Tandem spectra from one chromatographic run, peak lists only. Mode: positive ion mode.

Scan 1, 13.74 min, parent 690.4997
intense (> 40 %): 380.3177 577.3735 690.4940
moderate (10–40 %): 128.1077 129.1016 236.1461 266.2830 335.1127 352.2961 439.4047 447.2228 458.3850 465.2458 466.2460 475.4148 578.3725 687.5754 688.5170

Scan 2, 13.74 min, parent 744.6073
intense (> 40 %): 406.3308 740.6305 741.6322
moderate (10–40 %): 132.0992 236.1503 238.1556 407.3358 457.3652 465.4120 466.4073 475.3831 476.3868 484.3953 500.4039 501.3945 742.6298 744.6028
faint (≤ 10 %): 221.0812

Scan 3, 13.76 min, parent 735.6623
intense (> 40 %): 236.1503 474.3796 500.3955
moderate (10–40 %): 456.3680 472.3636 475.3825 482.3846 501.3979 502.4104 735.6616
faint (≤ 10 %): 144.1014 162.1127 237.1544 454.3543 457.3686 483.3887 484.3954 503.4139

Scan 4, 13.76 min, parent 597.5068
intense (> 40 %): 597.5084
moderate (10–40 %): 595.4062 595.5206
faint (≤ 10 %): 140.1432 155.0909 157.0999 159.1159 167.1454 172.0769 197.1341 221.1322 235.1582 284.2939 549.4042 556.5393 581.5523 594.5179 595.2695

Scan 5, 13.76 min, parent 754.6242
intense (> 40 %): 752.6377 754.6199
moderate (10–40 %): 104.1071 132.1005 751.5679 751.6584 752.8149
faint (≤ 10 %): 113.0689 194.0598 305.8754 473.3091 498.3773 500.3952 502.4703 696.3607 741.3777 750.6277 750.6747

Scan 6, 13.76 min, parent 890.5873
intense (> 40 %): 611.2868 887.5645 888.5730 890.5849
moderate (10–40 %): 359.0222 539.2401 540.2482 567.2880 575.2723 592.2686 593.2704 594.2731 608.2907 610.2805 612.2964 613.2967 764.6350 886.5568

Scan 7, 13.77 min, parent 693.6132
intense (> 40 %): 236.1502 380.3173 458.3797 459.3889 460.3589 472.3631 693.6119
moderate (10–40 %): 122.0935 352.2831 381.3185 460.3978 466.2440 470.3973 473.3675 474.3766 690.6050 691.4569 691.4944

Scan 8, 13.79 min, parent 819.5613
intense (> 40 %): 537.3065 819.5600
moderate (10–40 %): 509.3054 538.3100 815.5730 816.6323
faint (≤ 10 %): 146.1145 208.1769 409.2166 474.3709 536.2779 539.3120 643.5320 815.7288 816.5790 816.7365 817.6093

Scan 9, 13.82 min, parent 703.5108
intense (> 40 %): 703.5107
moderate (10–40 %): 164.0898 461.2548 472.3629 479.2565 591.3873 699.5762 700.5754
faint (≤ 10 %): 169.1361 172.0950 200.1237 236.1447 416.2854 454.3397 592.3919 592.4402 701.5214 701.5870

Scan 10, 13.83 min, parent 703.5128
intense (> 40 %): 703.5120
moderate (10–40 %): 472.3619 591.3866 700.5782
faint (≤ 10 %): 144.0986 162.1119 236.1493 367.1403 394.3322 405.1814 453.9452 454.3522 461.2513 479.2583 592.3853 593.3893 699.5759 701.5847

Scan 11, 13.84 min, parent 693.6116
intense (> 40 %): 236.1501 380.3115 442.3530 458.3862 460.3592 472.3632 473.3707 474.3792 690.5179 691.4567 693.6138
moderate (10–40 %): 353.2899 381.3231 439.3904 454.3460 461.3731 475.3855 691.6320

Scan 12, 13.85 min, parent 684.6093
intense (> 40 %): 474.4127 684.6105
moderate (10–40 %): 181.0472 207.0649 236.1501 253.0710 327.1420 460.3634 460.3966 461.3599 461.4056 475.4165 681.5457 681.5606 681.6101 682.5720 682.6290
faint (≤ 10 %): 681.5290

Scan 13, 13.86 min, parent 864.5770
intense (> 40 %): 592.2665 593.2736
moderate (10–40 %): 516.3824 533.2511 862.5745 864.5752
faint (≤ 10 %): 146.1178 374.1584 379.2093 447.2167 484.3974 498.3800 502.4193 533.3298 764.6271 782.6517 783.6656 862.6451

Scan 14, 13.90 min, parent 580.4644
intense (> 40 %): 488.3998 580.4642
moderate (10–40 %): 105.0707 121.1016 123.1170 133.1013 137.1313 157.1005 167.1421 171.1151 183.1179 193.1579 195.1145 197.1339 207.1190 217.1590 394.3214 489.4083

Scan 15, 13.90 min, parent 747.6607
intense (> 40 %): 406.3315 745.5607 747.6643
moderate (10–40 %): 407.3344
faint (≤ 10 %): 123.1167 265.2507 360.3224 380.3108 408.3405 409.3510 410.3412 424.3474 465.4090 466.3564 466.4114 710.3792 744.5944 745.7113

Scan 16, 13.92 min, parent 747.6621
intense (> 40 %): 406.3320 747.6614
moderate (10–40 %): 116.0717 407.3333 408.3495 465.3979 709.3763 745.5624
faint (≤ 10 %): 117.0596 118.1192 123.1170 291.2700 300.8492 362.3430 380.3137 439.3849 710.4101 745.4277

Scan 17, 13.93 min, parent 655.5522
intense (> 40 %): 655.5521
faint (≤ 10 %): 217.1537 490.7346 652.5676

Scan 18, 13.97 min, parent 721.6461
intense (> 40 %): 721.6439
moderate (10–40 %): 116.0705 380.3138 381.3233
faint (≤ 10 %): 265.2444 282.2814 352.2895 398.3350 399.3343 411.3492 439.3975 472.3554 664.4294

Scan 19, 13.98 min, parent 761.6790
intense (> 40 %): 500.3946
moderate (10–40 %): 236.1484 237.1480 482.3855 501.3922 503.4152 663.4479 761.6753
faint (≤ 10 %): 144.1023 162.1136 420.3618 424.3519 474.3858 485.4009 674.5460 759.6050

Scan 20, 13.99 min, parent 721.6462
intense (> 40 %): 721.6453
moderate (10–40 %): 116.0687 336.3333 380.3162 381.3222 439.3949 440.3895 495.2657 551.3281 663.4562 664.4560 685.4377
faint (≤ 10 %): 266.2542 352.2816 382.3199 440.2205 552.3372 719.4744

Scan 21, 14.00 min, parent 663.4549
intense (> 40 %): 439.2049 495.2686 663.4563
moderate (10–40 %): 383.1422 440.2088 496.2655 551.3324 607.3934
faint (≤ 10 %): 307.1219 363.1685 430.3529 441.2075 497.2703 552.3217 608.3946 660.4466 661.4563 661.4708

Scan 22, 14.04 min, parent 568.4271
intense (> 40 %): 568.4280
moderate (10–40 %): 109.1038 119.0849 121.1001 142.0732 145.1013 146.1037 147.1174 151.1124 156.0917 157.1003 169.1011 173.1340 177.1259 181.1027 197.1306 444.3732 476.3591

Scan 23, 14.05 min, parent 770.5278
intense (> 40 %): 108.0810
moderate (10–40 %): 109.0805 663.4501 727.3732 766.6487 767.6520 768.6372
faint (≤ 10 %): 94.0694 236.1505 495.2779 501.3990 502.3998 552.3262 664.4666 725.3754 726.3698 728.3809 770.5389

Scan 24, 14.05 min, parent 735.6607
intense (> 40 %): 236.1506 474.3796 500.3947 502.4125
moderate (10–40 %): 144.1020 380.3189 456.3665 472.3632 475.3844 482.3852 501.3972 735.6574
faint (≤ 10 %): 237.1528 381.3200 457.3659 473.3709 483.3831 733.5536

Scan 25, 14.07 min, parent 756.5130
intense (> 40 %): 94.0668 551.3290 647.4487 663.4648 753.6454 754.6291 756.5146
moderate (10–40 %): 235.2123 325.2268 344.9014 406.3266 423.1949 474.3712 518.9703 673.5349 686.5714 753.5562 754.7019

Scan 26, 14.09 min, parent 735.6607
intense (> 40 %): 236.1497 474.3805 500.3970
moderate (10–40 %): 144.1029 380.3203 454.3553 456.3697 472.3625 475.3843 482.3865 501.3985 502.4107 503.4137 735.6622
faint (≤ 10 %): 162.1136 237.1522 473.3658 484.3999

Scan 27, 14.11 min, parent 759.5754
intense (> 40 %): 500.3963 759.5744
moderate (10–40 %): 236.1496 482.3850 495.2693 663.4542 664.4526
faint (≤ 10 %): 94.0648 144.1014 439.2122 474.3808 496.2644 501.4004 535.3203 551.3288 607.3906 647.4429 648.4572

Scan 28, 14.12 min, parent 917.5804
intense (> 40 %): 639.2804 917.5786
moderate (10–40 %): 565.2457 579.2613 580.2715 640.2815 915.5928
faint (≤ 10 %): 503.2609 521.2667 553.2819 581.2662 591.2550 593.2809 606.2351 607.2517 637.2951 638.3043 915.7017

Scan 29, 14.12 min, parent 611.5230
intense (> 40 %): 611.5233
faint (≤ 10 %): 171.1181 175.1439 283.2626 508.3857 594.5748 608.5681 609.4891

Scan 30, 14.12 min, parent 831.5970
intense (> 40 %): 831.5982
moderate (10–40 %): 167.1532 391.2827 829.5645 829.6461
faint (≤ 10 %): 146.1208 164.1518 213.1300 355.0737 364.2528 493.3376 551.2571 611.5051 617.4654 667.5602 722.0007 793.6191 828.6501

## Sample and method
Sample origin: Cyanobacteria
Instrument: maXis
Preparation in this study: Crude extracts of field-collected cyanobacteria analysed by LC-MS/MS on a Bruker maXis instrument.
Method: maXis LC-MS/MS
Material: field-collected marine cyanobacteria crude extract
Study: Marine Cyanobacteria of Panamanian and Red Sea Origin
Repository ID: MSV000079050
